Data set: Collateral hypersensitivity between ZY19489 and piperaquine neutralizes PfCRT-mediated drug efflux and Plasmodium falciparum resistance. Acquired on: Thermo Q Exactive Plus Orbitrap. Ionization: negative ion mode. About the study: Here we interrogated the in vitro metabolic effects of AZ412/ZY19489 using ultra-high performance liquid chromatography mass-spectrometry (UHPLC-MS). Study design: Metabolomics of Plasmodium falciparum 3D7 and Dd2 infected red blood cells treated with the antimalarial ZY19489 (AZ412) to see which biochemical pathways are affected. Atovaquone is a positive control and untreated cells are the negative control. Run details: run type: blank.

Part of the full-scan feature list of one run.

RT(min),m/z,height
18.25,404.227,1.9e5
18.25,543.438,1.7e5
18.25,403.231,1.0e5
18.25,319.138,1.0e5
18.25,597.413,1.0e5
18.25,432.219,8.8e4
18.25,431.223,6.7e4
18.25,525.318,6.6e4
18.25,582.486,6.4e4
18.25,318.141,5.8e4
18.25,458.277,5.8e4
18.25,555.438,5.7e4
18.26,428.313,4.2e5
18.26,541.350,2.8e5
18.26,541.386,1.7e5
18.26,508.412,1.7e5
18.26,376.157,1.3e5
18.26,318.192,1.2e5
18.26,375.160,1.1e5
18.26,553.459,1.1e5
18.26,399.203,9.1e4
18.26,456.297,6.4e4
18.26,437.266,6.2e4
18.26,458.313,6.2e4
18.26,376.193,5.6e4
18.27,348.201,4.0e5
18.27,497.433,3.0e5
18.27,284.270,2.1e5
18.27,522.355,2.0e5
18.27,347.205,2.0e5
18.27,284.309,7.9e4
18.27,357.162,7.6e4
18.27,283.156,5.9e4
18.28,485.324,4.4e5
18.28,466.329,2.6e5
18.28,339.182,2.4e5
18.28,485.287,2.0e5
18.28,485.360,1.3e5
18.28,278.154,5.7e4
18.29,447.298,2.1e5
18.29,471.344,1.4e5
18.29,471.308,1.4e5
18.29,255.124,9.5e4
18.29,439.282,9.1e4
18.29,420.164,7.1e4
18.29,356.166,6.8e4
18.29,324.143,6.8e4
18.29,419.167,6.6e4
18.29,269.196,6.6e4
18.29,346.172,6.5e4
18.29,399.173,5.7e4
18.30,347.168,4.6e5
18.30,295.155,1.1e5
18.30,453.370,1.1e5
18.30,273.191,8.5e4
18.30,398.177,5.5e4
18.31,265.156,6.5e4
18.31,340.286,5.6e4
18.32,484.304,2.0e5
18.32,465.309,1.2e5
18.32,437.339,5.8e4
18.33,565.459,2.1e5
18.33,495.381,5.7e4
18.34,347.181,2.1e5
18.34,372.203,8.5e4
18.34,314.270,7.3e4
18.34,483.320,5.9e4
18.35,299.234,1.4e5
18.35,329.170,1.2e5
18.35,316.169,7.7e4
18.35,331.186,7.3e4
18.35,338.162,6.9e4
18.37,316.213,3.6e5
18.37,297.182,1.7e5
18.37,323.162,7.5e4
18.38,279.143,6.3e4
18.38,538.460,5.9e4
18.38,285.219,5.7e4
18.39,287.198,1.7e5
18.39,261.171,6.3e4
18.39,512.444,5.9e4
18.40,507.344,4.1e5
18.40,480.345,3.0e5
18.40,459.308,7.3e4
18.40,510.355,6.7e4
18.40,400.271,6.3e4
18.41,540.366,2.7e5
18.41,469.293,2.4e5
18.41,457.329,1.6e5
18.41,533.394,1.2e5
18.41,427.355,1.2e5
18.41,493.329,1.2e5
18.41,452.314,1.2e5
18.41,256.229,1.1e5
18.41,454.329,1.0e5
18.41,295.175,7.5e4
18.41,286.129,7.2e4
18.41,622.481,5.9e4
18.42,284.151,4.6e5
18.42,359.166,4.3e5
18.42,449.303,2.9e5
18.42,404.169,2.4e5
18.42,473.324,2.2e5
18.42,539.334,2.0e5
18.42,485.341,2.0e5
18.42,400.235,1.6e5
18.42,499.303,1.4e5
18.42,484.339,1.4e5
18.42,497.324,1.4e5
18.42,282.135,1.3e5
18.42,358.170,1.2e5
18.42,330.172,1.1e5
18.42,284.252,1.1e5
18.42,481.293,1.0e5
18.42,761.618,9.8e4
18.42,402.177,8.9e4
18.42,508.340,8.9e4
18.42,552.402,8.4e4
18.42,513.282,8.3e4
18.42,566.454,8.0e4
18.42,724.415,7.6e4
18.42,479.313,7.2e4
18.42,513.319,6.4e4
18.42,415.210,6.2e4
18.42,387.324,5.9e4
18.43,456.308,5.1e5
18.43,523.340,3.8e5
18.43,424.092,3.6e5
18.43,403.173,2.4e5
18.43,330.177,2.3e5
18.43,485.324,2.3e5
18.43,524.371,2.0e5
18.43,470.324,1.9e5
18.43,511.339,1.7e5
18.43,527.371,1.5e5
18.43,399.360,1.3e5
18.43,553.350,1.1e5
18.43,482.361,1.1e5
18.43,610.319,1.0e5
18.43,611.314,1.0e5
18.43,386.256,9.8e4
18.43,495.308,9.0e4
18.43,336.161,8.6e4
18.43,324.122,7.8e4
18.43,565.423,7.8e4
18.43,499.340,7.3e4
18.43,521.324,7.2e4
18.43,513.355,7.1e4
18.43,522.392,7.0e4
18.43,465.298,6.6e4
18.43,262.122,6.3e4
18.43,436.319,6.3e4
18.43,537.319,6.0e4
18.43,594.486,5.9e4
18.44,338.271,5.1e5
18.44,434.303,3.5e5
18.44,529.349,1.6e5
18.44,537.355,1.5e5
18.44,526.387,1.5e5
18.44,373.181,1.1e5
18.44,538.350,1.1e5
18.44,543.366,8.0e4
18.44,413.299,6.3e4
18.44,510.364,6.2e4
18.45,284.268,1.3e5
18.45,303.193,1.0e5
18.45,512.371,9.1e4
18.45,483.308,8.3e4
18.45,542.382,7.3e4
18.45,552.366,6.8e4
18.45,510.392,5.8e4
18.46,495.345,4.9e5
18.46,267.172,2.3e5
18.46,538.387,1.6e5
18.46,374.178,1.5e5
18.46,509.324,1.3e5
18.46,489.295,1.5e5
18.46,352.286,7.2e4
18.46,356.187,6.8e4
18.46,363.200,6.6e4
18.47,364.196,1.2e5
18.47,364.160,8.3e4
18.47,427.282,5.6e4
18.48,295.239,6.0e4
18.48,448.319,5.6e4
18.49,260.151,2.0e5
18.49,322.164,1.4e5
18.49,527.444,7.6e4
18.50,345.189,5.2e5
18.50,441.334,4.1e5
18.50,455.350,3.2e5
18.50,483.345,3.1e5
18.50,481.329,2.3e5
18.50,555.330,1.6e5
18.50,555.366,1.1e5
18.50,384.276,9.8e4
18.50,499.449,9.4e4
18.50,466.282,8.7e4
18.50,441.298,7.5e4
18.50,344.193,5.9e4
